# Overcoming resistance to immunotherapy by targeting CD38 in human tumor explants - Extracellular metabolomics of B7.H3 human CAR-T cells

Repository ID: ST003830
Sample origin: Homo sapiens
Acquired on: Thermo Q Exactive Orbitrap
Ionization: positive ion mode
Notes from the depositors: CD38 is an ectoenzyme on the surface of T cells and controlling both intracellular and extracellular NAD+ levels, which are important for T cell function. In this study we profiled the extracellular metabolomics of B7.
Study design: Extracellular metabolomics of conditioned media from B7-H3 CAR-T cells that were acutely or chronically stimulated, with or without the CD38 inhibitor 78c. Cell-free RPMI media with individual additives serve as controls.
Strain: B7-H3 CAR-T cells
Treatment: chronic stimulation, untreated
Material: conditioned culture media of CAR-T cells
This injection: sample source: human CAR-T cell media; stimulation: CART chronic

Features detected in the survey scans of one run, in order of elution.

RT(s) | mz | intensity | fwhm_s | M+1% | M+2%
172 | 162.103 | 7.1e5 | 16 | - | -
172 | 280.102 | 5.7e5 | 17 | - | -
172 | 107.060 | 4.7e5 | 42 | - | -
172 | 262.092 | 4.0e5 | 24 | - | -
172 | 268.082 | 3.3e5 | 21 | - | -
172 | 327.119 | 3.3e5 | 37 | - | -
173 | 138.055 | 2.5e6 | 10 | 9 | -
173 | 268.129 | 7.6e5 | 30 | - | -
173 | 156.060 | 6.8e5 | 14 | - | -
173 | 244.082 | 6.4e5 | 37 | - | -
173 | 273.108 | 4.9e5 | 24 | - | -
173 | 254.064 | 4.6e5 | 9 | - | -
173 | 193.134 | 4.3e5 | 73 | - | -
173 | 84.044 | 3.9e5 | 64 | - | -
173 | 122.060 | 3.5e5 | 15 | - | -
173 | 243.134 | 3.4e5 | 35 | - | -
174 | 158.118 | 2.6e6 | 16 | - | -
174 | 279.091 | 5.7e5 | 14 | - | -
174 | 143.045 | 3.2e5 | 10 | - | -
175 | 128.051 | 2.9e6 | 6 | 6 | -
175 | 232.082 | 2.0e6 | 12 | 14 | -
175 | 157.061 | 1.9e6 | 16 | - | -
175 | 225.087 | 1.7e6 | 27 | 16 | -
175 | 187.060 | 1.1e6 | 20 | - | -
175 | 127.055 | 7.0e5 | 8 | - | -
176 | 227.066 | 3.3e6 | 18 | 11 | -
176 | 74.060 | 1.6e6 | 14 | - | -
176 | 105.034 | 1.6e6 | 22 | - | -
176 | 123.049 | 1.3e6 | 15 | - | -
176 | 118.065 | 1.2e6 | 24 | - | -
176 | 226.107 | 1.2e6 | 35 | - | -
176 | 110.071 | 1.1e6 | 19 | - | -
176 | 120.066 | 1.1e6 | 6 | - | -
176 | 201.124 | 7.7e5 | 24 | - | -
176 | 252.107 | 4.5e5 | 28 | - | -
176 | 262.129 | 4.0e5 | 28 | - | -
176 | 272.186 | 4.0e5 | 22 | - | -
176 | 211.119 | 3.9e5 | 17 | - | -
179 | 97.076 | 2.3e6 | 5 | - | -
179 | 174.022 | 3.7e5 | 13 | - | -
180 | 146.060 | 2.7e6 | 12 | 10 | -
180 | 180.066 | 2.4e6 | 22 | - | -
180 | 244.095 | 1.0e6 | 13 | - | -
180 | 146.980 | 8.8e5 | 43 | - | -
180 | 187.054 | 8.0e5 | 22 | - | -
180 | 207.124 | 7.5e5 | 44 | - | -
180 | 235.119 | 6.3e5 | 17 | - | -
180 | 237.135 | 5.9e5 | 18 | - | -
180 | 297.154 | 4.9e5 | 27 | - | -
180 | 180.077 | 4.6e5 | 16 | - | -
180 | 224.029 | 4.0e5 | 15 | - | -
180 | 155.091 | 3.9e5 | 24 | - | -
180 | 181.061 | 3.6e5 | 24 | - | -
180 | 228.123 | 3.5e5 | 10 | - | -
181 | 228.269 | 2.0e6 | 30 | 19 | -
181 | 314.181 | 1.3e6 | 18 | - | -
181 | 123.063 | 1.2e6 | 13 | - | -
181 | 239.103 | 9.0e5 | 55 | - | -
181 | 172.006 | 4.7e5 | 17 | - | -
181 | 120.048 | 4.7e5 | 12 | - | -
181 | 244.118 | 4.0e5 | 20 | - | -
182 | 80.049 | 7.6e5 | 10 | - | -
182 | 392.288 | 3.6e5 | 87 | - | -
183 | 119.061 | 2.4e6 | 14 | - | -
183 | 447.120 | 5.0e5 | 24 | - | -
183 | 284.124 | 3.2e5 | 40 | - | -
184 | 215.139 | 3.2e6 | 15 | 11 | -
184 | 164.082 | 1.2e6 | 17 | - | -
184 | 168.090 | 5.6e5 | 13 | - | -
184 | 277.064 | 3.8e5 | 35 | - | -
185 | 174.055 | 9.2e5 | 17 | - | -
187 | 201.087 | 2.0e6 | 21 | - | -
187 | 97.073 | 7.6e5 | 3 | - | -
187 | 98.060 | 5.7e5 | 9 | - | -
187 | 278.114 | 3.8e5 | 43 | - | -
188 | 141.102 | 2.5e6 | 16 | - | -
188 | 220.108 | 2.0e6 | 18 | - | -
188 | 288.108 | 4.4e5 | 20 | - | -
188 | 115.050 | 4.2e5 | 12 | - | -
188 | 312.051 | 4.0e5 | 18 | - | -
189 | 229.155 | 1.5e6 | 20 | 18 | -
189 | 160.061 | 1.4e6 | 23 | - | -
189 | 290.069 | 1.2e6 | 16 | - | -
189 | 330.166 | 1.2e6 | 23 | - | -
189 | 322.140 | 6.7e5 | 17 | - | -
189 | 242.223 | 6.6e5 | 53 | - | -
189 | 199.054 | 4.2e5 | 17 | - | -
189 | 188.080 | 4.0e5 | 16 | - | -
189 | 179.074 | 3.7e5 | 20 | - | -
189 | 160.087 | 3.5e5 | 12 | - | -
189 | 261.022 | 3.4e5 | 14 | - | -
190 | 144.982 | 1.7e6 | 42 | - | -
190 | 238.107 | 1.2e6 | 17 | - | -
190 | 150.058 | 7.0e5 | 13 | - | -
190 | 205.097 | 6.9e5 | 12 | - | -
190 | 98.073 | 6.3e5 | 13 | - | -
190 | 228.098 | 4.0e5 | 20 | - | -
190 | 282.120 | 3.8e5 | 16 | - | -
190 | 162.058 | 3.7e5 | 14 | - | -
190 | 393.019 | 3.4e5 | 14 | - | -
